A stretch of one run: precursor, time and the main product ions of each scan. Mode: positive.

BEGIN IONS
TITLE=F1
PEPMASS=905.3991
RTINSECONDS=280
155.068 1
173.090 1
217.105 1
390.178 1
601.242 1
671.280 1
689.300 1
777.350 1
778.354 1
901.450 2
902.438 1
903.373 1
905.400 100
END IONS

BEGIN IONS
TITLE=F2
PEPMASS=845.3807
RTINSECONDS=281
115.046 3
129.051 4
133.084 4
149.012 4
159.116 3
213.188 3
227.124 7
237.093 4
261.075 3
277.088 3
290.033 3
304.057 3
353.148 4
380.121 3
463.250 3
493.264 3
531.707 3
653.538 4
713.562 4
715.750 3
746.551 5
762.598 3
782.303 5
799.227 3
820.647 3
842.447 3
843.369 4
845.378 100
END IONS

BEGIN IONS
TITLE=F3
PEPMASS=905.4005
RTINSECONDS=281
91.053 1
155.067 1
156.077 2
173.078 1
177.024 2
186.996 2
284.880 2
319.136 2
354.094 2
392.984 2
431.322 2
435.140 1
473.196 1
474.148 2
563.239 1
566.187 1
583.244 2
628.239 1
671.295 2
680.991 2
689.314 2
704.054 2
724.894 1
758.671 1
777.340 2
879.785 2
902.437 3
905.396 100
END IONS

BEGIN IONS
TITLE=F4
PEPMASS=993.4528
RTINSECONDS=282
105.069 1
121.100 1
137.098 1
261.138 2
267.214 1
305.130 1
355.134 1
401.172 1
433.212 2
450.173 1
473.201 1
509.510 2
530.066 1
649.309 1
650.303 2
650.889 1
676.547 1
689.294 1
742.341 1
755.360 2
759.368 2
779.850 2
853.412 1
905.399 1
926.165 1
989.498 3
990.519 3
993.452 100
END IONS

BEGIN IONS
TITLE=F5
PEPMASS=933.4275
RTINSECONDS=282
145.099 2
155.069 1
163.150 2
173.077 3
174.088 1
213.159 1
215.128 2
216.098 2
230.139 1
241.239 2
257.159 2
301.123 2
365.276 1
433.211 1
455.193 1
457.047 1
471.120 1
473.205 1
483.238 3
511.037 2
530.082 1
596.364 1
629.264 2
728.218 1
877.475 2
891.909 2
915.444 1
933.428 100
END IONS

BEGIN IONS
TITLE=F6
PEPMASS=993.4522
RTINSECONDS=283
155.070 7
197.122 2
198.016 2
201.164 2
206.103 3
217.124 3
223.140 2
227.122 2
263.146 2
353.184 2
365.287 2
387.178 2
412.034 2
430.174 3
433.203 2
435.214 2
456.232 3
482.289 2
517.126 2
570.512 3
575.059 2
576.191 2
588.129 2
597.294 2
726.355 3
777.315 2
905.400 3
993.450 100
END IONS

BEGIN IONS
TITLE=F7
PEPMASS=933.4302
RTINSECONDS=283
98.937 2
144.080 3
219.077 2
221.134 3
228.130 2
271.107 2
303.216 3
354.023 2
359.161 2
417.128 2
466.165 2
474.199 3
519.023 3
563.007 2
601.243 2
619.880 2
624.832 2
629.276 3
650.323 3
684.463 2
690.344 2
739.290 3
842.759 2
885.774 3
899.146 2
916.938 2
929.471 2
933.429 100
END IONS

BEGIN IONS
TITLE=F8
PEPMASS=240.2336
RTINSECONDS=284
89.063 9
115.036 9
133.089 8
157.123 8
177.115 5
183.174 7
195.117 7
198.109 8
199.106 10
240.232 100
END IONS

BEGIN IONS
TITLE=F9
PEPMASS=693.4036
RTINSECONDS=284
123.055 8
133.086 9
152.097 7
155.102 8
170.130 14
171.130 8
221.133 6
234.118 8
235.118 6
237.144 6
254.151 8
280.072 12
302.216 6
335.183 8
379.149 7
417.157 6
417.230 7
495.042 6
594.718 7
596.160 10
603.335 7
609.200 12
669.044 6
670.384 6
690.447 9
690.670 6
691.405 9
693.396 100
END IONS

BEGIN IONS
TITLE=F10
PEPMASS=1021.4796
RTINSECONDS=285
155.070 10
177.017 10
179.015 8
191.051 6
229.123 6
257.131 6
421.220 9
429.219 7
510.046 6
514.102 7
514.776 6
522.984 6
534.305 8
631.032 7
643.271 10
644.228 9
700.353 6
722.316 7
787.371 8
796.386 7
843.799 9
849.314 6
861.447 9
886.352 14
899.359 7
927.600 7
1019.060 7
1021.486 100
END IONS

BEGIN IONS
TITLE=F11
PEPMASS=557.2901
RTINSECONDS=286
89.057 10
117.090 16
133.087 10
171.095 10
183.140 11
209.131 9
215.148 9
217.093 11
219.081 14
233.171 10
235.048 11
265.141 9
283.166 9
289.091 10
323.121 12
324.202 12
326.070 13
333.174 10
352.098 11
373.248 10
374.141 10
393.230 11
409.231 10
466.261 12
554.360 9
555.236 13
555.319 10
557.292 100
END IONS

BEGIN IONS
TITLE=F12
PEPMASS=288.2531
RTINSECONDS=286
84.959 6
88.076 9
109.099 5
119.088 6
142.946 5
147.122 5
153.126 10
157.126 8
166.097 6
172.950 4
177.062 6
198.050 5
213.144 4
226.109 5
242.247 12
243.072 4
251.173 6
288.255 100
END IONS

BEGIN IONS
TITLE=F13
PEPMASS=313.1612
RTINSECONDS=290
105.069 6
117.069 5
133.102 13
151.113 8
170.988 5
178.076 7
186.999 6
191.140 4
214.144 3
237.093 6
251.166 9
272.124 4
293.216 5
310.682 4
311.183 8
313.159 100
END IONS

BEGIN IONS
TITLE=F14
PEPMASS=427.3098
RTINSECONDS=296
171.138 100
172.141 11
409.279 18
410.285 5
END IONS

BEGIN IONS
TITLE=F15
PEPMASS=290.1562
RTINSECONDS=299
89.061 4
119.002 2
152.062 3
161.066 4
162.075 2
163.031 5
171.140 14
172.142 3
174.073 15
180.943 2
187.028 3
189.050 2
196.081 3
205.090 2
206.073 2
207.055 9
225.063 2
233.071 3
242.088 2
243.251 2
245.081 2
246.129 4
251.074 5
259.212 3
268.144 4
277.094 7
288.250 2
290.157 100
END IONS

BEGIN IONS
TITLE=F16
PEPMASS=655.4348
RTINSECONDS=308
98.983 7
145.101 5
147.119 9
149.134 6
199.149 5
307.237 8
325.253 43
326.257 14
327.261 4
329.191 6
330.203 4
335.241 5
353.248 17
354.252 4
371.259 100
372.260 30
373.269 8
389.268 71
390.270 15
391.278 4
652.390 5
655.436 22
END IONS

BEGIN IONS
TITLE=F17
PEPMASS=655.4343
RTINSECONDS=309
98.984 12
145.102 5
147.117 14
149.134 10
213.164 6
325.252 48
326.254 14
329.196 4
335.237 7
343.132 6
353.247 19
354.252 7
371.257 100
372.261 27
373.270 7
389.269 49
390.270 18
655.431 20
END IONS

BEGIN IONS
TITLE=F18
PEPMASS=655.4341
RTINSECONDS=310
98.983 13
121.069 5
147.116 17
149.133 12
199.148 10
211.148 12
213.165 6
229.160 7
243.138 6
269.171 5
307.240 14
309.255 7
325.252 46
326.257 16
329.194 21
335.232 13
343.128 8
353.249 23
354.252 7
357.147 15
371.259 100
372.259 26
373.276 7
389.267 60
390.272 23
652.397 7
653.288 15
655.430 23
END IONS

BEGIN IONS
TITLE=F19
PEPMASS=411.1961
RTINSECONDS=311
93.070 4
107.088 5
119.086 24
121.098 4
133.087 5
133.108 6
135.076 4
149.135 9
153.036 4
175.108 4
209.197 5
219.147 4
231.140 5
289.157 9
289.179 13
291.159 7
332.147 4
349.197 44
350.206 14
351.180 18
351.235 5
354.117 4
360.883 6
372.157 5
390.748 4
393.292 5
409.222 92
411.200 100
END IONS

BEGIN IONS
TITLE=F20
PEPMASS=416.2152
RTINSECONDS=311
119.085 100
120.089 12
135.081 18
END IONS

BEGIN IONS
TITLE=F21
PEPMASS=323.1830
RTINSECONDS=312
81.072 3
82.073 3
93.069 5
119.082 4
123.120 7
124.125 4
135.029 6
137.095 5
137.136 6
141.072 5
141.129 8
145.101 5
163.146 7
203.144 4
223.225 5
244.166 7
257.214 5
257.977 4
258.228 4
263.105 5
263.159 12
263.187 6
264.167 3
265.180 3
267.105 3
317.860 5
321.135 4
323.185 100
END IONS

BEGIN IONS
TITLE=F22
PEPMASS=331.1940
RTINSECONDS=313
79.059 12
81.069 13
84.055 12
85.063 7
91.055 8
93.068 27
107.084 16
112.081 6
113.094 8
121.104 13
131.105 6
135.114 6
140.117 8
147.115 6
149.132 100
150.133 32
167.140 7
203.132 7
207.123 6
255.156 7
257.173 8
280.232 8
288.930 8
289.149 7
309.890 6
314.186 7
329.205 11
331.192 12
END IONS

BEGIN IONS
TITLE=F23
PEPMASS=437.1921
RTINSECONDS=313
80.973 6
161.130 7
174.070 7
175.156 5
195.005 12
204.996 5
243.118 5
250.154 5
258.971 8
269.991 8
311.231 5
330.998 5
351.125 5
375.113 5
375.160 5
380.440 8
381.293 5
390.193 5
391.152 6
409.147 8
410.187 6
417.226 11
421.306 5
423.169 13
424.186 10
431.130 7
433.108 5
437.195 100
END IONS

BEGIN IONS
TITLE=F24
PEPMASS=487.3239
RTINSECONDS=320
119.085 17
121.102 8
133.083 10
133.100 8
135.079 15
137.096 7
157.125 7
159.118 14
166.093 7
173.101 8
175.144 10
177.091 7
228.181 9
247.167 13
249.184 11
293.213 13
353.224 7
367.211 7
419.184 12
421.147 13
426.138 9
429.258 8
433.166 8
441.190 8
442.177 8
444.142 14
485.313 7
487.322 100
END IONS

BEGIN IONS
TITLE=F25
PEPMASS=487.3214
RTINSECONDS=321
90.981 12
109.099 11
121.103 15
135.116 13
147.115 20
175.144 26
189.166 11
201.159 10
205.122 11
213.125 11
227.107 10
247.169 26
264.264 16
277.001 14
286.107 10
293.210 39
353.234 18
385.133 10
413.253 42
419.176 17
420.186 11
432.250 10
437.191 18
442.194 11
444.147 21
485.215 18
485.302 24
487.324 100
END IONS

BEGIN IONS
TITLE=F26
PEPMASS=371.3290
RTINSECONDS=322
136.006 4
179.085 4
227.181 5
268.262 100
269.268 11
371.327 11
END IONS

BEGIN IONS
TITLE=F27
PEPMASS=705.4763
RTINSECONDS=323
110.076 6
133.088 7
135.118 15
159.112 6
163.147 10
164.108 6
171.135 12
195.134 7
221.157 6
229.191 9
232.099 5
233.155 9
262.200 6
339.261 9
355.271 11
357.226 9
357.280 100
358.143 9
358.280 22
371.139 6
375.285 12
415.274 11
518.261 6
563.282 5
601.354 6
623.045 6
668.900 5
703.357 7
END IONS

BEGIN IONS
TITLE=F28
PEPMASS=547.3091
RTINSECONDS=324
87.044 4
89.061 2
117.070 5
129.065 2
131.084 3
152.094 2
171.113 2
182.128 3
187.142 2
199.134 3
221.142 4
231.174 3
246.192 2
266.272 2
269.204 3
289.238 3
326.240 3
351.210 3
411.233 2
411.255 2
427.233 4
429.272 2
485.247 2
485.454 2
509.092 2
528.085 2
545.332 4
547.308 100
END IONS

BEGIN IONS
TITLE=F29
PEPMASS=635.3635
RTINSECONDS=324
91.056 4
171.142 4
172.141 4
193.059 3
199.146 3
218.173 3
227.198 3
259.169 4
271.131 3
295.173 4
325.257 5
331.195 5
345.209 8
377.229 3
399.217 3
459.237 4
463.261 3
497.268 4
519.256 4
557.300 4
559.271 4
579.274 8
580.040 4
607.358 3
633.167 3
633.284 4
633.386 6
635.360 100
END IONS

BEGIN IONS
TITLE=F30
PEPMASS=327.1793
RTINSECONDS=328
77.005 4
95.087 6
99.122 3
107.083 3
109.104 3
117.069 2
131.086 2
145.104 3
146.105 3
149.135 3
159.008 4
171.013 8
171.136 2
185.027 6
195.056 3
202.105 4
205.157 2
213.059 2
251.197 3
267.192 2
275.138 3
307.276 4
310.309 3
311.142 4
317.177 5
325.159 6
325.203 6
327.178 100
END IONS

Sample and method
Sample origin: Homo sapiens
Mass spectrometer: maXis impact HD
Method: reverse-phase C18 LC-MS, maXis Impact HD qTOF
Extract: 90% ethanol-water
Material: stool (fecal swab)
Study: American Gut Phase 1 - Metabolomics
MassIVE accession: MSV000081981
